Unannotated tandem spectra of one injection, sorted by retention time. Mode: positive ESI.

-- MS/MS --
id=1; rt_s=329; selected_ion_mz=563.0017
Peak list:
89.0581 -- 4.8,
102.0663 -- 45.1,
111.0713 -- 5.2,
117.0902 -- 5.6,
124.0801 -- 23.3,
131.0691 -- 6.2,
133.0854 -- 100.0,
134.0881 -- 5.3,
146.0939 -- 10.0,
155.0981 -- 17.7,
175.0958 -- 11.4,
177.1116 -- 39.2,
178.1146 -- 5.0,
221.1360 -- 9.9

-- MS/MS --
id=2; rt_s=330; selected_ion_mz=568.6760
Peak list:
102.0664 -- 39.7,
124.0799 -- 37.2,
133.0850 -- 100.0,
134.0877 -- 13.1,
144.0756 -- 20.9,
146.0926 -- 25.2,
155.0988 -- 23.8,
168.1071 -- 16.9,
175.0972 -- 10.2,
177.1113 -- 73.7,
190.1164 -- 11.7,
221.1384 -- 21.1,
349.1915 -- 9.6,
525.2842 -- 8.8

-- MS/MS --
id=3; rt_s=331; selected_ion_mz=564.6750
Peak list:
102.0664 -- 50.0,
113.0589 -- 8.1,
117.0897 -- 8.1,
124.0795 -- 13.5,
129.0975 -- 6.6,
133.0856 -- 100.0,
134.0898 -- 8.7,
146.0943 -- 16.1,
155.0976 -- 25.3,
172.1025 -- 8.4,
177.1107 -- 36.8,
265.1643 -- 7.6,
309.1860 -- 6.7,
552.7382 -- 7.3

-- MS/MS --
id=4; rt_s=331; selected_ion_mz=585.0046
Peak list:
102.0664 -- 39.6,
124.0802 -- 18.4,
133.0853 -- 100.0,
144.0766 -- 22.4,
146.0918 -- 21.4,
155.0981 -- 16.2,
166.0896 -- 21.3,
177.1118 -- 62.5,
188.1025 -- 11.0,
204.0689 -- 7.6,
221.1381 -- 17.3,
331.1709 -- 7.6,
481.2578 -- 10.0,
525.2864 -- 11.0

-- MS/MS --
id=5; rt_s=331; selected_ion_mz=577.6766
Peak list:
102.0665 -- 53.0,
111.0703 -- 13.8,
117.0901 -- 8.6,
124.0790 -- 36.1,
133.0855 -- 100.0,
134.0883 -- 7.5,
144.0758 -- 9.2,
146.0933 -- 36.2,
155.0987 -- 15.7,
175.0956 -- 7.2,
177.1113 -- 58.2,
178.1155 -- 6.9,
199.1252 -- 12.7,
221.1371 -- 15.8

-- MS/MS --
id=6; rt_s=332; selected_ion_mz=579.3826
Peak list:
89.0639 -- 10.4,
102.0724 -- 61.1,
111.0790 -- 6.7,
117.0982 -- 8.9,
124.0868 -- 42.0,
133.0928 -- 100.0,
134.0977 -- 5.8,
146.1001 -- 18.2,
155.1063 -- 10.9,
177.1220 -- 44.7,
178.1234 -- 7.6,
195.1312 -- 5.5,
219.1351 -- 6.2,
221.1470 -- 6.4

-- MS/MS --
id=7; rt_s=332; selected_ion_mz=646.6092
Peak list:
110.0769 -- 37.6,
120.0862 -- 37.5,
136.0823 -- 100.0,
209.1140 -- 27.5,
230.1624 -- 23.4,
248.1734 -- 40.1,
266.1394 -- 28.3,
282.1571 -- 19.8,
337.1809 -- 21.0,
337.2146 -- 29.7,
365.2152 -- 26.2,
436.2520 -- 23.6,
446.2863 -- 49.1,
622.3263 -- 31.3

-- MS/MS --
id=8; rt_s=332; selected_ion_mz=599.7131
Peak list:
102.0723 -- 14.7,
124.0853 -- 14.1,
129.1090 -- 11.0,
133.0924 -- 100.0,
138.0390 -- 12.1,
144.0841 -- 44.8,
146.1018 -- 17.3,
155.1064 -- 15.9,
166.0986 -- 36.7,
174.0794 -- 8.9,
177.1209 -- 60.2,
188.1121 -- 16.2,
199.1068 -- 9.7,
221.1503 -- 17.0

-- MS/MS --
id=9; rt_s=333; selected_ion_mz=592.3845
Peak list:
102.0728 -- 52.1,
110.0796 -- 6.3,
111.0757 -- 6.5,
124.0870 -- 35.7,
131.0782 -- 7.1,
133.0927 -- 100.0,
134.0967 -- 8.5,
144.0834 -- 9.4,
146.1009 -- 29.0,
155.1070 -- 25.4,
175.1040 -- 7.6,
177.1220 -- 45.3,
188.1111 -- 8.3,
221.1497 -- 8.5

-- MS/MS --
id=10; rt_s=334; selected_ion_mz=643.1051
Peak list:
110.0764 -- 100.0,
120.0874 -- 95.2,
129.1086 -- 44.5,
136.0831 -- 75.0,
147.1197 -- 35.2,
173.1009 -- 34.9,
181.1126 -- 34.6,
248.1736 -- 55.9,
266.1385 -- 32.8,
337.2169 -- 43.1,
365.2120 -- 39.8,
381.1739 -- 37.0,
446.2855 -- 64.8,
608.3111 -- 50.4

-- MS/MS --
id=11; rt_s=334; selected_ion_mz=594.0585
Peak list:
102.0723 -- 42.8,
111.0788 -- 12.5,
117.0971 -- 8.4,
120.0833 -- 7.0,
124.0870 -- 55.3,
131.0792 -- 6.9,
133.0925 -- 100.0,
134.0953 -- 8.5,
146.1018 -- 26.9,
155.1071 -- 37.5,
159.1081 -- 12.9,
168.1165 -- 6.9,
177.1211 -- 54.2,
221.1471 -- 9.7

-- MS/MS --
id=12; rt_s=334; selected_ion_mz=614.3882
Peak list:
102.0714 -- 26.8,
124.0855 -- 20.8,
133.0924 -- 100.0,
144.0839 -- 37.1,
160.0543 -- 14.5,
166.0990 -- 56.7,
177.1212 -- 84.5,
182.0689 -- 20.5,
188.1112 -- 22.2,
210.1269 -- 18.9,
221.1512 -- 25.2,
232.1433 -- 20.2,
437.2609 -- 16.2,
481.2928 -- 14.8

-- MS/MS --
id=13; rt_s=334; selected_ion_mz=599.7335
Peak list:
102.0733 -- 58.6,
110.0749 -- 23.2,
124.0848 -- 55.5,
129.1063 -- 28.2,
133.0932 -- 100.0,
144.0847 -- 33.7,
146.1010 -- 35.2,
155.1073 -- 21.9,
166.0961 -- 15.9,
168.1173 -- 16.9,
177.1205 -- 79.2,
221.1528 -- 54.8,
393.2303 -- 32.5,
569.3417 -- 15.1

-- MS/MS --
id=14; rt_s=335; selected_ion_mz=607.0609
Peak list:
102.0717 -- 38.8,
124.0879 -- 17.2,
131.0760 -- 8.5,
133.0925 -- 100.0,
144.0847 -- 17.2,
146.0998 -- 23.0,
155.1072 -- 21.0,
166.0983 -- 9.4,
174.0822 -- 7.7,
177.1219 -- 49.0,
199.1345 -- 9.7,
221.1492 -- 21.7,
222.1635 -- 7.9,
265.1793 -- 7.6

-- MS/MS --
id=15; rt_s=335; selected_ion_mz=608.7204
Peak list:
102.0709 -- 41.9,
113.0633 -- 7.0,
117.0937 -- 8.4,
124.0844 -- 24.1,
129.1069 -- 7.2,
133.0896 -- 100.0,
134.0932 -- 5.4,
144.0809 -- 7.6,
146.0980 -- 25.8,
155.1035 -- 15.1,
175.1011 -- 6.3,
177.1178 -- 41.1,
178.1173 -- 6.9,
221.1441 -- 11.9

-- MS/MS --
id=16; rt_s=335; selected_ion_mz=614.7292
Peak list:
102.0705 -- 37.6,
124.0842 -- 54.2,
129.1053 -- 13.8,
133.0898 -- 100.0,
144.0826 -- 22.3,
146.0978 -- 39.8,
155.1042 -- 38.2,
166.0936 -- 22.2,
168.1137 -- 16.2,
175.1014 -- 13.0,
177.1176 -- 81.3,
188.1103 -- 21.4,
221.1466 -- 27.6,
349.1963 -- 18.0

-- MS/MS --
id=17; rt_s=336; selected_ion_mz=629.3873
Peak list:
102.0720 -- 19.3,
124.0820 -- 17.0,
133.0894 -- 100.0,
138.0368 -- 18.6,
144.0811 -- 83.0,
159.0956 -- 17.0,
160.0483 -- 20.3,
166.0944 -- 29.9,
175.1024 -- 19.7,
177.1167 -- 99.8,
188.1071 -- 54.9,
210.1210 -- 17.7,
221.1446 -- 24.1,
265.1724 -- 18.2

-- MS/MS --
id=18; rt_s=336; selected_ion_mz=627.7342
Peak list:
102.0692 -- 17.6,
124.0852 -- 16.4,
131.0637 -- 14.2,
133.0893 -- 100.0,
144.0807 -- 51.8,
146.0993 -- 23.5,
155.1036 -- 12.2,
166.0959 -- 36.2,
177.1179 -- 58.5,
188.1090 -- 23.7,
221.1444 -- 16.7,
232.1369 -- 15.0,
243.1293 -- 12.0,
309.2021 -- 12.7

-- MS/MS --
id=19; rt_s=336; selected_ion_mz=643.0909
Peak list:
110.0747 -- 58.6,
120.0842 -- 66.2,
124.0879 -- 30.4,
130.0886 -- 43.5,
133.0887 -- 100.0,
136.0787 -- 40.7,
144.0816 -- 47.4,
166.0949 -- 76.7,
177.1183 -- 89.6,
199.1573 -- 33.8,
221.1504 -- 33.8,
248.1684 -- 50.6,
446.2774 -- 32.1,
608.3033 -- 37.1

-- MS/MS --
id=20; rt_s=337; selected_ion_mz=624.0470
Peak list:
477.9930 -- 5.5,
540.0111 -- 13.8,
558.0212 -- 4.6,
622.0364 -- 100.0

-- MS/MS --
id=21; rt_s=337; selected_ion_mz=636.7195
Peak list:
102.0678 -- 18.8,
124.0805 -- 14.8,
133.0857 -- 100.0,
144.0768 -- 48.9,
152.0623 -- 11.4,
166.0907 -- 36.9,
168.1075 -- 10.9,
177.1135 -- 59.6,
188.1023 -- 18.8,
210.1173 -- 11.5,
221.1415 -- 20.2,
232.1291 -- 15.6,
262.1237 -- 12.2,
481.2670 -- 13.0

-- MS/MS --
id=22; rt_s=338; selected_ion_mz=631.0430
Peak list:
102.0688 -- 18.4,
110.0710 -- 14.8,
124.0802 -- 42.6,
129.1028 -- 15.3,
133.0866 -- 100.0,
144.0764 -- 34.5,
155.0967 -- 13.8,
166.0940 -- 11.6,
177.1146 -- 52.1,
199.0978 -- 9.9,
199.1278 -- 13.1,
221.1391 -- 16.1,
369.1663 -- 11.8,
470.2982 -- 11.4

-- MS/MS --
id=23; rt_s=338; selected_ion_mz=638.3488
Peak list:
102.0614 -- 51.8,
124.0725 -- 32.6,
133.0782 -- 100.0,
134.0804 -- 13.0,
144.0682 -- 18.8,
146.0855 -- 22.6,
155.0891 -- 12.7,
159.0902 -- 9.8,
177.1016 -- 61.5,
178.1023 -- 12.8,
187.0978 -- 9.0,
188.0925 -- 9.4,
199.1127 -- 11.9,
221.1254 -- 16.5

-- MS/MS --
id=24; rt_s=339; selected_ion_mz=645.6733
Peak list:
102.0609 -- 21.2,
124.0735 -- 30.8,
129.0949 -- 23.3,
133.0781 -- 100.0,
144.0672 -- 36.4,
146.0859 -- 16.4,
166.0817 -- 19.8,
177.1027 -- 54.7,
219.0622 -- 14.2,
221.1269 -- 19.0,
265.1476 -- 13.6,
437.2133 -- 16.0,
613.3090 -- 16.2,
643.9690 -- 15.1

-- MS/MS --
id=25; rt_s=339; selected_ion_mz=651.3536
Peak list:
102.0635 -- 19.5,
120.0737 -- 16.3,
124.0718 -- 14.3,
129.0930 -- 20.9,
131.0652 -- 15.9,
133.0775 -- 100.0,
144.0692 -- 18.9,
155.0892 -- 20.3,
159.0711 -- 13.9,
166.0778 -- 16.9,
177.1013 -- 52.6,
186.0810 -- 17.0,
221.1238 -- 51.9,
481.2401 -- 17.8

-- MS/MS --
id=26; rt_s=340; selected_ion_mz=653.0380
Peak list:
102.0635 -- 63.1,
120.0767 -- 23.2,
124.0770 -- 40.6,
129.0990 -- 27.0,
131.0626 -- 16.9,
133.0804 -- 100.0,
144.0721 -- 21.2,
146.0896 -- 19.5,
166.0821 -- 17.9,
177.1063 -- 52.5,
199.1154 -- 14.8,
209.0992 -- 14.8,
221.1286 -- 14.3,
651.3338 -- 14.7

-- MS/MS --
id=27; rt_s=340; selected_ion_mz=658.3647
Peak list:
102.0611 -- 22.4,
110.0694 -- 33.6,
129.0969 -- 40.6,
133.0798 -- 100.0,
144.0701 -- 44.4,
146.0872 -- 34.1,
159.0873 -- 26.6,
177.1056 -- 65.6,
188.0947 -- 33.2,
221.1312 -- 47.3,
232.1199 -- 26.9,
260.0957 -- 23.5,
301.0871 -- 25.0,
430.1382 -- 34.4

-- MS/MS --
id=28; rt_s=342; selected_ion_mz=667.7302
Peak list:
102.0636 -- 6.0,
120.0809 -- 10.0,
124.0771 -- 16.6,
129.1009 -- 8.0,
133.0835 -- 29.8,
144.0787 -- 4.6,
155.1184 -- 4.0,
159.0861 -- 4.8,
177.1106 -- 15.6,
199.1246 -- 4.9,
221.1347 -- 4.7,
622.0262 -- 100.0,
623.0282 -- 28.9

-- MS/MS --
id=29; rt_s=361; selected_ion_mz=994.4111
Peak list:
102.0522 -- 39.7,
103.0541 -- 39.7,
120.0809 -- 92.8,
129.1017 -- 100.0,
130.0643 -- 47.4,
132.0806 -- 41.2,
136.0765 -- 72.4,
159.0903 -- 47.9,
186.1230 -- 71.9,
215.1381 -- 41.0,
216.0979 -- 45.7,
217.1346 -- 40.5,
261.1453 -- 76.0,
410.1651 -- 38.3

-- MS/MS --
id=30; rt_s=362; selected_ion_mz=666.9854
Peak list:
110.0696 -- 5.8,
120.0788 -- 19.4,
129.1007 -- 13.9,
132.0777 -- 5.9,
166.0829 -- 7.6,
186.1282 -- 5.6,
200.1402 -- 5.6,
226.1164 -- 5.8,
275.1549 -- 5.1,
287.9418 -- 4.8,
540.0092 -- 10.2,
541.2695 -- 5.3,
622.0279 -- 100.0,
623.0310 -- 19.1

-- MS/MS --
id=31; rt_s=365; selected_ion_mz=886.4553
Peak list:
110.0703 -- 33.5,
120.0807 -- 100.0,
129.1005 -- 45.2,
130.0601 -- 35.3,
136.0745 -- 56.5,
159.0900 -- 44.6,
171.1136 -- 33.5,
173.1288 -- 38.4,
183.1450 -- 33.5,
185.0924 -- 37.0,
201.1237 -- 38.6,
227.1755 -- 48.1,
292.1293 -- 33.9,
415.2299 -- 66.8

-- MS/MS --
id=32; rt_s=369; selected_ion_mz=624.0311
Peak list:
477.9885 -- 5.6,
540.0049 -- 15.4,
558.0154 -- 4.8,
622.0291 -- 100.0

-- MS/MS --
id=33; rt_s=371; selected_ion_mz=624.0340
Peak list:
477.9894 -- 5.0,
540.0054 -- 12.9,
622.0292 -- 100.0

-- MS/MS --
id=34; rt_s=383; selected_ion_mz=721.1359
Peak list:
102.0523 -- 23.4,
110.0702 -- 61.2,
120.0815 -- 51.9,
129.0645 -- 29.7,
129.1019 -- 100.0,
132.0836 -- 28.7,
136.0766 -- 29.0,
186.0937 -- 23.9,
199.1064 -- 34.0,
213.0910 -- 24.6,
226.1177 -- 23.4,
249.1237 -- 23.7,
257.1915 -- 23.9,
374.1816 -- 33.5

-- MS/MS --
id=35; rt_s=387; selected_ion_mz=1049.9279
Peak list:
120.0792 -- 61.0,
129.1026 -- 37.4,
136.0781 -- 28.8,
159.0911 -- 50.0,
165.0998 -- 31.7,
235.1095 -- 36.1,
244.1071 -- 31.4,
424.1989 -- 88.8,
452.1919 -- 74.9,
453.1940 -- 36.1,
537.2805 -- 32.5,
565.2729 -- 100.0,
566.2792 -- 37.0,
694.3135 -- 40.5

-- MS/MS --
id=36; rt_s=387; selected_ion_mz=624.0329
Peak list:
477.9878 -- 4.8,
540.0051 -- 12.2,
558.0151 -- 4.2,
622.0292 -- 100.0

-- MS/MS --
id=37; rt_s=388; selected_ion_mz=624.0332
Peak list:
477.9886 -- 4.8,
540.0056 -- 13.3,
558.0151 -- 4.9,
622.0294 -- 100.0

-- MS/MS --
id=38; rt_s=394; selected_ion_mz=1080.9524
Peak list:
110.0711 -- 60.3,
120.0808 -- 62.5,
121.0827 -- 43.2,
129.1016 -- 100.0,
136.0749 -- 72.9,
159.0906 -- 50.3,
173.1266 -- 58.1,
185.0910 -- 48.9,
199.1064 -- 42.4,
229.1248 -- 39.2,
262.1125 -- 38.6,
284.1248 -- 40.6,
357.1796 -- 38.1,
585.3148 -- 44.0

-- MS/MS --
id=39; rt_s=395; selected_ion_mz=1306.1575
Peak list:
110.0715 -- 27.8,
120.0801 -- 49.9,
129.1013 -- 60.0,
136.0747 -- 100.0,
159.0923 -- 27.5,
183.1490 -- 31.5,
189.1227 -- 29.0,
217.1316 -- 24.2,
226.1189 -- 24.5,
284.1231 -- 64.1,
369.2112 -- 27.1,
656.3386 -- 29.4,
730.6382 -- 24.8,
912.4782 -- 25.3

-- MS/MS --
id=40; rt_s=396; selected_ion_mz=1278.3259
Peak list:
110.0720 -- 43.1,
120.0808 -- 95.6,
129.1013 -- 100.0,
136.0747 -- 64.2,
143.1178 -- 37.7,
152.0555 -- 29.9,
203.1019 -- 37.1,
213.1561 -- 32.7,
266.1620 -- 46.2,
280.1634 -- 29.9,
284.1226 -- 65.6,
285.1258 -- 34.7,
730.8843 -- 35.2,
875.1279 -- 32.7

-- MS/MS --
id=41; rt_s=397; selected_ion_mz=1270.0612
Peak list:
110.0714 -- 39.7,
120.0801 -- 100.0,
129.1015 -- 72.1,
136.0757 -- 82.3,
171.1127 -- 35.0,
183.1176 -- 37.8,
189.1223 -- 62.8,
191.1187 -- 36.7,
212.1013 -- 39.5,
219.1152 -- 34.4,
240.1033 -- 33.1,
266.1540 -- 40.0,
280.1646 -- 35.9,
284.1245 -- 77.1

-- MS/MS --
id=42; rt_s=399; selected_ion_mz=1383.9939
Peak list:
104.0539 -- 27.2,
110.0722 -- 27.2,
120.0804 -- 100.0,
129.1012 -- 50.5,
136.0755 -- 43.7,
189.1230 -- 28.5,
191.1154 -- 27.4,
211.1416 -- 26.8,
284.1231 -- 67.0,
363.1625 -- 26.3,
649.3383 -- 25.5,
684.6102 -- 33.5,
731.1413 -- 26.6,
912.8124 -- 32.7

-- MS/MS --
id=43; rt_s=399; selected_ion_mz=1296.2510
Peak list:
110.0716 -- 48.0,
120.0817 -- 100.0,
129.1026 -- 72.0,
136.0743 -- 72.8,
143.1165 -- 45.2,
183.1464 -- 38.2,
191.1172 -- 46.6,
200.1391 -- 34.8,
226.1197 -- 38.6,
240.1347 -- 36.6,
284.1242 -- 82.4,
363.1650 -- 33.5,
623.3309 -- 38.2,
685.1105 -- 34.6

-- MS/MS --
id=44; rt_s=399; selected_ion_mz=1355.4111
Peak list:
110.0714 -- 37.6,
120.0805 -- 90.8,
129.1010 -- 81.5,
136.0741 -- 100.0,
189.1222 -- 37.0,
191.1176 -- 48.2,
201.1194 -- 41.9,
211.1428 -- 42.8,
284.1251 -- 69.5,
302.2115 -- 37.8,
369.2122 -- 51.6,
656.8457 -- 51.8,
685.1082 -- 45.4,
912.8037 -- 58.9

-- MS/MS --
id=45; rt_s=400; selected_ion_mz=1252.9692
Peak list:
104.0510 -- 26.6,
110.0690 -- 37.2,
120.0796 -- 100.0,
129.1021 -- 82.4,
136.0732 -- 37.0,
159.0754 -- 23.2,
173.1306 -- 23.0,
183.1496 -- 24.0,
226.1166 -- 22.8,
231.1012 -- 27.9,
284.1242 -- 66.8,
369.2183 -- 24.3,
405.2112 -- 29.9,
631.8310 -- 21.9

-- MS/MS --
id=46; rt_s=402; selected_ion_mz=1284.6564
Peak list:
110.0696 -- 41.1,
120.0813 -- 79.7,
129.1009 -- 93.1,
132.1000 -- 46.8,
136.0749 -- 100.0,
183.1123 -- 40.5,
199.1784 -- 36.4,
284.1248 -- 81.2,
581.2867 -- 39.7,
649.5803 -- 47.2,
685.1153 -- 38.1,
685.3680 -- 61.3,
713.1282 -- 37.5,
842.1006 -- 39.7

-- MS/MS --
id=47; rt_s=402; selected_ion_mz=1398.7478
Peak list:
110.0703 -- 52.2,
120.0801 -- 100.0,
129.1005 -- 54.3,
132.1032 -- 38.9,
136.0727 -- 53.1,
141.1017 -- 61.5,
143.1165 -- 37.8,
152.0570 -- 43.4,
226.1552 -- 40.8,
249.1581 -- 40.3,
284.1263 -- 76.9,
684.6084 -- 40.1,
780.7140 -- 37.5,
912.4715 -- 45.2

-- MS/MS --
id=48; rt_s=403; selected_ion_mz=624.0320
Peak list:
477.9889 -- 4.8,
540.0060 -- 12.1,
622.0295 -- 100.0

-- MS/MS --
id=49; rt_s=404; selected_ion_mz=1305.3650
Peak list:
119.0498 -- 50.2,
120.0799 -- 100.0,
121.0822 -- 51.0,
129.1001 -- 70.1,
136.0761 -- 76.2,
185.1277 -- 55.9,
189.1232 -- 61.9,
201.1246 -- 40.4,
203.0965 -- 46.9,
226.1160 -- 38.7,
266.1566 -- 37.6,
284.1220 -- 71.1,
649.8331 -- 37.2,
731.1423 -- 39.3

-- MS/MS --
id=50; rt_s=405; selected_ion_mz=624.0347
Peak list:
477.9888 -- 5.4,
540.0050 -- 13.1,
622.0294 -- 100.0

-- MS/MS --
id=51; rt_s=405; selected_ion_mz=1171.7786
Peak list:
120.0804 -- 94.2,
129.1005 -- 100.0,
132.0993 -- 26.9,
136.0755 -- 47.1,
167.0775 -- 26.6,
173.1269 -- 31.5,
191.1182 -- 34.5,
201.1225 -- 29.2,
229.1151 -- 28.9,
284.1194 -- 29.7,
397.2073 -- 35.0,
585.1124 -- 26.1,
631.8316 -- 33.3,
912.4756 -- 29.7

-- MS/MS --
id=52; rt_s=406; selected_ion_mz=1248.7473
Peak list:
110.0699 -- 46.6,
120.0803 -- 100.0,
129.1012 -- 58.3,
136.0739 -- 50.8,
173.1268 -- 28.3,
189.1205 -- 26.4,
226.0796 -- 23.0,
226.1563 -- 20.8,
258.1084 -- 20.8,
284.1246 -- 48.6,
369.2121 -- 24.2,
657.0878 -- 26.5,
684.6267 -- 20.1,
833.4214 -- 21.4

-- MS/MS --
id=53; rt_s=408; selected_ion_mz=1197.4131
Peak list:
110.0686 -- 38.3,
120.0795 -- 76.9,
129.1015 -- 83.9,
136.0748 -- 90.3,
152.0544 -- 34.5,
185.1262 -- 39.0,
189.1239 -- 35.7,
216.0998 -- 45.9,
244.0902 -- 38.3,
284.1242 -- 100.0,
603.8143 -- 38.8,
631.5765 -- 44.4,
649.8349 -- 36.9,
684.8701 -- 39.2

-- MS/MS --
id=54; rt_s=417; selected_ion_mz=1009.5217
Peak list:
104.0534 -- 25.0,
110.0717 -- 28.1,
115.0889 -- 25.6,
120.0783 -- 100.0,
129.1016 -- 56.1,
136.0741 -- 88.4,
159.0892 -- 28.1,
168.0680 -- 27.1,
199.1074 -- 30.5,
203.0685 -- 25.2,
212.1022 -- 35.9,
217.0783 -- 37.2,
286.1433 -- 25.0,
317.1803 -- 26.0

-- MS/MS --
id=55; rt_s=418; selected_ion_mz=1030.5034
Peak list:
120.0794 -- 100.0,
129.1030 -- 36.7,
136.0747 -- 36.9,
147.1132 -- 41.2,
159.0904 -- 79.6,
245.0951 -- 75.6,
258.1111 -- 30.1,
344.1625 -- 37.0,
347.2312 -- 40.6,
431.1932 -- 37.3,
475.2871 -- 33.8,
542.2191 -- 35.3,
574.2932 -- 31.1,
667.8325 -- 30.4

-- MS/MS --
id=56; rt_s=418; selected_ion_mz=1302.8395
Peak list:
110.0704 -- 52.5,
120.0787 -- 100.0,
129.1011 -- 44.0,
136.0780 -- 61.1,
185.1617 -- 30.2,
189.1255 -- 66.6,
203.1050 -- 33.9,
219.1155 -- 31.3,
244.0917 -- 44.9,
357.1379 -- 46.3,
649.3433 -- 45.6,
684.6167 -- 32.7,
731.1707 -- 30.2,
935.0504 -- 33.4

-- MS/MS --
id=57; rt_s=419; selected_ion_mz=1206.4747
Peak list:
104.0492 -- 38.5,
114.0539 -- 34.5,
120.0789 -- 100.0,
129.1013 -- 89.5,
136.0743 -- 53.3,
227.1013 -- 36.8,
235.1085 -- 44.4,
244.0910 -- 52.7,
246.1057 -- 51.9,
357.1402 -- 46.8,
459.2336 -- 36.4,
470.2239 -- 68.8,
553.2606 -- 41.8,
631.8135 -- 41.6

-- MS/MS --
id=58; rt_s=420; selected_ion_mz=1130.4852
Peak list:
110.0689 -- 43.9,
120.0798 -- 69.1,
129.1012 -- 100.0,
136.0757 -- 50.6,
227.1023 -- 68.9,
229.0800 -- 82.2,
244.0913 -- 99.8,
246.1025 -- 36.3,
258.1118 -- 43.9,
274.1173 -- 36.5,
296.1222 -- 33.3,
330.1571 -- 34.3,
357.1438 -- 72.6,
470.2221 -- 48.9

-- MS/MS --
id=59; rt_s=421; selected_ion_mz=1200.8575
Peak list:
120.0794 -- 41.7,
129.1008 -- 25.3,
133.0597 -- 18.1,
226.0821 -- 21.3,
227.1012 -- 26.2,
229.0811 -- 35.0,
244.0922 -- 100.0,
246.1067 -- 22.8,
319.1976 -- 17.7,
357.1396 -- 67.1,
357.1748 -- 23.8,
458.1881 -- 19.8,
470.2220 -- 38.9,
571.2709 -- 20.1

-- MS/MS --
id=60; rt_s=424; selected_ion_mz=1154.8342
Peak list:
120.0790 -- 97.5,
129.1015 -- 100.0,
136.0770 -- 35.3,
159.0888 -- 39.1,
189.0842 -- 39.3,
201.1204 -- 33.0,
204.0867 -- 34.3,
226.1188 -- 31.7,
262.1577 -- 30.5,
649.3590 -- 30.2,
720.8441 -- 35.3,
964.1388 -- 30.7,
982.1769 -- 32.2,
1066.9327 -- 33.8

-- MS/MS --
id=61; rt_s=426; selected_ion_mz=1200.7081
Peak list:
120.0797 -- 70.8,
129.1008 -- 80.8,
136.0753 -- 79.0,
147.1137 -- 37.3,
199.1078 -- 38.1,
229.0827 -- 40.9,
244.0912 -- 100.0,
245.0948 -- 37.9,
246.1086 -- 42.7,
284.1231 -- 38.3,
357.1415 -- 34.7,
357.1731 -- 55.5,
374.1732 -- 34.9,
470.2299 -- 56.9

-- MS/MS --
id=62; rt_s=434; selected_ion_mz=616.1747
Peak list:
102.0658 -- 4.8,
146.0924 -- 4.7,
190.1134 -- 4.9,
366.7717 -- 4.8,
387.9960 -- 6.1,
480.5650 -- 5.2,
496.5616 -- 4.9,
498.1499 -- 8.3,
518.6522 -- 5.1,
540.0018 -- 6.8,
557.1619 -- 26.2,
558.1616 -- 27.7,
559.1718 -- 8.7,
616.1733 -- 100.0

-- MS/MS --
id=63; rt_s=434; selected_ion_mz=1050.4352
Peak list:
104.0528 -- 26.2,
110.0695 -- 53.6,
120.0798 -- 100.0,
129.1012 -- 49.7,
130.0621 -- 31.0,
130.1073 -- 33.2,
136.0746 -- 31.0,
159.0926 -- 44.2,
183.1519 -- 27.5,
199.1055 -- 25.9,
244.0921 -- 46.4,
250.1257 -- 28.6,
282.1485 -- 27.9,
331.1378 -- 25.9

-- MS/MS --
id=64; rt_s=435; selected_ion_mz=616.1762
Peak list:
498.1492 -- 3.8,
555.1682 -- 2.3,
557.1629 -- 39.8,
558.1660 -- 14.0,
559.1677 -- 3.9,
614.1820 -- 7.7,
616.1763 -- 100.0

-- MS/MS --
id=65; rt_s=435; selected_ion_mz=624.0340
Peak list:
477.9889 -- 4.8,
540.0059 -- 13.5,
558.0154 -- 4.1,
622.0298 -- 100.0

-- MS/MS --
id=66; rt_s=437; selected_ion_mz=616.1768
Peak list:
498.1490 -- 3.4,
555.1676 -- 2.8,
557.1636 -- 44.9,
558.1655 -- 15.1,
559.1682 -- 2.8,
614.1801 -- 6.5,
616.1766 -- 100.0

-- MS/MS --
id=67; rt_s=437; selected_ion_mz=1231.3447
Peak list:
129.1027 -- 8.3,
136.0743 -- 6.1,
159.0887 -- 6.8,
325.1863 -- 6.2,
571.1783 -- 26.9,
572.1843 -- 6.2,
597.1642 -- 10.8,
613.1698 -- 8.9,
614.1732 -- 5.9,
615.1668 -- 100.0,
616.1689 -- 59.9,
617.1738 -- 16.1,
618.1797 -- 5.7,
1231.3477 -- 41.5

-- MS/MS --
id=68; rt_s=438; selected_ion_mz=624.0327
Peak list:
477.9890 -- 4.5,
540.0052 -- 12.1,
558.0148 -- 4.3,
622.0291 -- 100.0

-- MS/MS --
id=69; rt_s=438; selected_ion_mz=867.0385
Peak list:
110.0712 -- 31.7,
120.0795 -- 86.6,
129.1014 -- 85.3,
136.0749 -- 100.0,
137.0780 -- 23.0,
143.1219 -- 21.9,
157.1339 -- 34.1,
171.1129 -- 31.2,
242.1507 -- 27.1,
244.0939 -- 38.5,
284.1968 -- 33.4,
454.2257 -- 22.1,
616.1772 -- 22.0,
794.4103 -- 32.3

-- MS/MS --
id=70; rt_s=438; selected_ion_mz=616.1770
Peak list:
498.1487 -- 3.8,
555.1672 -- 2.2,
557.1635 -- 46.9,
558.1656 -- 14.2,
559.1686 -- 3.5,
614.1800 -- 6.0,
616.1769 -- 100.0

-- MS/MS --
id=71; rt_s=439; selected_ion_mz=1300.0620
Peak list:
120.0796 -- 85.2,
136.0746 -- 85.4,
204.1358 -- 58.0,
235.0189 -- 55.7,
522.1302 -- 60.9,
525.2659 -- 46.3,
616.1719 -- 52.0,
631.3369 -- 43.6,
794.4016 -- 100.0,
907.4882 -- 82.1,
908.4885 -- 57.6,
1020.5630 -- 55.0,
1021.5676 -- 47.2,
1091.6001 -- 50.4

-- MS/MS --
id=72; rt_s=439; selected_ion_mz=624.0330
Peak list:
477.9871 -- 5.8,
540.0054 -- 10.8,
622.0289 -- 100.0

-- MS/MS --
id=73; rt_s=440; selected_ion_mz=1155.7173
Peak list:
120.0795 -- 100.0,
129.1017 -- 68.1,
136.0744 -- 94.1,
204.1337 -- 87.5,
235.0209 -- 66.1,
242.1479 -- 43.0,
244.0927 -- 49.8,
315.1282 -- 42.8,
326.1693 -- 46.5,
522.1285 -- 73.1,
616.1767 -- 43.2,
631.3378 -- 47.9,
794.4062 -- 63.1,
907.4849 -- 55.9

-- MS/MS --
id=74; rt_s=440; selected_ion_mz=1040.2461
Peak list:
120.0797 -- 78.6,
129.1024 -- 76.8,
136.0751 -- 100.0,
204.1340 -- 40.9,
235.0213 -- 43.8,
242.1492 -- 38.1,
244.0929 -- 42.5,
313.1881 -- 43.2,
478.1909 -- 37.6,
522.1315 -- 37.5,
616.1760 -- 44.9,
794.4044 -- 55.6,
795.4027 -- 36.4,
907.4874 -- 39.6

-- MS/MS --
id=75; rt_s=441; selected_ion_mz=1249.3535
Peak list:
129.1035 -- 31.5,
136.0751 -- 36.1,
185.0896 -- 23.9,
215.1398 -- 23.9,
240.1331 -- 22.6,
244.0994 -- 27.9,
284.1198 -- 27.0,
615.1682 -- 77.1,
616.1751 -- 100.0,
617.1749 -- 62.0,
649.5955 -- 34.2,
1231.3564 -- 31.0,
1232.3552 -- 53.7,
1233.3583 -- 22.4

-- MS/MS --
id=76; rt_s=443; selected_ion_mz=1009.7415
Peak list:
110.0700 -- 31.4,
120.0797 -- 98.4,
129.1030 -- 54.1,
136.0753 -- 100.0,
183.1480 -- 49.4,
185.1259 -- 47.8,
204.1339 -- 43.0,
217.0640 -- 40.6,
244.0944 -- 45.1,
293.1123 -- 31.4,
315.1277 -- 52.3,
326.1724 -- 41.3,
478.1932 -- 28.6,
525.2672 -- 29.4

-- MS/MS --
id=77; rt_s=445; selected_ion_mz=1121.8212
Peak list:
120.0804 -- 58.3,
129.1030 -- 48.1,
136.0752 -- 86.1,
183.1483 -- 73.7,
204.1340 -- 56.0,
244.0927 -- 66.4,
284.1952 -- 32.9,
314.1160 -- 46.4,
315.1280 -- 61.2,
326.1709 -- 100.0,
454.2302 -- 39.2,
794.4012 -- 60.5,
907.4878 -- 47.9,
1020.5663 -- 38.5

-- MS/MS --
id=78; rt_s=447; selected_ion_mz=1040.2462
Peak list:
120.0794 -- 86.0,
129.1005 -- 69.8,
136.0738 -- 100.0,
221.1259 -- 39.5,
259.1143 -- 34.1,
261.1608 -- 38.4,
284.1968 -- 34.1,
317.2129 -- 34.9,
341.1841 -- 32.0,
478.1906 -- 35.9,
522.1307 -- 32.6,
794.3959 -- 37.8,
907.4758 -- 33.7,
1020.5793 -- 39.9

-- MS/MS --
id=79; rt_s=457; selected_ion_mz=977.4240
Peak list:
120.0791 -- 46.8,
121.0828 -- 20.5,
129.1003 -- 100.0,
136.0729 -- 46.7,
159.0888 -- 34.8,
173.1327 -- 21.3,
183.1494 -- 22.7,
185.0931 -- 21.2,
186.0914 -- 20.5,
187.1129 -- 26.8,
195.1137 -- 20.2,
199.1129 -- 20.3,
201.1205 -- 23.0,
204.1295 -- 25.7

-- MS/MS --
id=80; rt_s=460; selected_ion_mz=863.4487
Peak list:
101.0702 -- 41.2,
120.0790 -- 73.7,
129.1005 -- 100.0,
130.0841 -- 43.4,
136.0741 -- 46.7,
155.0808 -- 53.5,
171.1103 -- 42.2,
185.0930 -- 41.2,
200.1053 -- 46.2,
215.1369 -- 53.3,
272.1430 -- 46.2,
342.1743 -- 44.7,
386.1949 -- 41.9,
652.0040 -- 51.8

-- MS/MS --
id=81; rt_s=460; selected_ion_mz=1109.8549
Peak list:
101.0705 -- 34.1,
120.0754 -- 33.5,
129.1036 -- 100.0,
136.0756 -- 62.6,
159.0914 -- 41.8,
169.0987 -- 35.4,
200.1025 -- 51.8,
243.1418 -- 38.2,
257.1269 -- 35.4,
258.1080 -- 47.1,
600.3103 -- 34.1,
652.3331 -- 33.5,
676.3546 -- 40.5,
913.9664 -- 35.7

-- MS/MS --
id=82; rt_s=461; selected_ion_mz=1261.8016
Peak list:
129.1025 -- 36.2,
157.1324 -- 37.1,
204.1335 -- 47.1,
244.0910 -- 32.6,
314.1172 -- 52.1,
315.1289 -- 69.1,
326.1699 -- 100.0,
428.2119 -- 33.5,
454.2313 -- 62.2,
741.3209 -- 52.9,
794.3998 -- 90.7,
795.4036 -- 43.3,
907.4908 -- 56.2,
1092.6061 -- 38.3

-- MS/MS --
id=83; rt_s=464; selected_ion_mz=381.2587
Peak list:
97.9885 -- 10.7,
139.9895 -- 9.8,
152.8915 -- 11.0,
171.0644 -- 42.7,
176.8918 -- 10.2,
207.9440 -- 9.9,
219.0406 -- 11.7,
240.9161 -- 12.2,
251.9680 -- 9.6,
283.9084 -- 10.1,
296.9289 -- 10.1,
313.1991 -- 18.8,
314.9999 -- 11.7,
381.2606 -- 100.0

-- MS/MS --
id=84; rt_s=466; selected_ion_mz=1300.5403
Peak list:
120.0789 -- 95.9,
129.1036 -- 73.0,
138.0542 -- 46.5,
205.1012 -- 45.2,
215.0848 -- 46.3,
215.1366 -- 39.1,
231.0971 -- 59.4,
242.1463 -- 37.8,
260.1084 -- 47.0,
261.1568 -- 38.8,
344.1289 -- 69.4,
362.1369 -- 100.0,
447.2257 -- 45.2,
475.2220 -- 76.1

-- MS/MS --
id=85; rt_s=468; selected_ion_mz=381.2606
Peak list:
143.0850 -- 11.8,
160.9233 -- 12.3,
164.9805 -- 12.1,
171.0628 -- 72.0,
173.0739 -- 23.1,
176.0600 -- 11.6,
213.1209 -- 12.3,
230.9358 -- 12.5,
240.1853 -- 13.2,
280.9985 -- 14.5,
303.1780 -- 16.1,
328.8367 -- 12.3,
338.8092 -- 13.2,
381.2610 -- 100.0

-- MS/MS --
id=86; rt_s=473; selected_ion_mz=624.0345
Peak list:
477.9896 -- 4.9,
540.0053 -- 11.9,
558.0137 -- 4.2,
622.0293 -- 100.0

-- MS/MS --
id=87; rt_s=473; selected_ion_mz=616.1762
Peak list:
221.1373 -- 8.5,
233.1645 -- 7.6,
269.9308 -- 7.2,
337.2233 -- 11.1,
346.9657 -- 7.6,
369.1890 -- 8.4,
403.7435 -- 9.1,
418.8803 -- 8.4,
426.4650 -- 7.8,
491.2647 -- 8.4,
502.1759 -- 7.9,
557.1638 -- 34.0,
558.1689 -- 25.4,
616.1768 -- 100.0

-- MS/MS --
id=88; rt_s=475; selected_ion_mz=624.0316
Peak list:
477.9880 -- 4.8,
540.0052 -- 12.2,
558.0156 -- 4.0,
622.0288 -- 100.0

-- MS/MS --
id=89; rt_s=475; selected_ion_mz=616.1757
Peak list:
176.9949 -- 9.4,
193.1014 -- 12.2,
244.1356 -- 8.7,
289.7490 -- 9.7,
305.9637 -- 10.0,
373.2024 -- 9.3,
399.4612 -- 8.9,
437.7282 -- 10.8,
531.1067 -- 11.9,
541.5886 -- 10.1,
557.1603 -- 47.9,
558.1639 -- 18.2,
614.1808 -- 8.9,
616.1742 -- 100.0

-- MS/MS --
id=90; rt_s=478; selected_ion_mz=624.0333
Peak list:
477.9895 -- 4.6,
540.0046 -- 11.3,
622.0289 -- 100.0

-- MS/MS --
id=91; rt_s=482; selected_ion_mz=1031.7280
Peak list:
120.0793 -- 77.2,
126.0557 -- 24.2,
129.1012 -- 49.5,
189.0668 -- 42.8,
215.1374 -- 23.3,
243.1344 -- 24.7,
247.1436 -- 26.3,
255.0966 -- 100.0,
273.1058 -- 85.4,
358.1938 -- 44.8,
386.1916 -- 68.9,
515.2334 -- 29.2,
598.2727 -- 36.4,
669.3097 -- 30.1

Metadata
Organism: Homo sapiens
Acquired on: maXis
Method: aqueous extract, maXis
Material: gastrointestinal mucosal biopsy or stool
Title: Human dataset
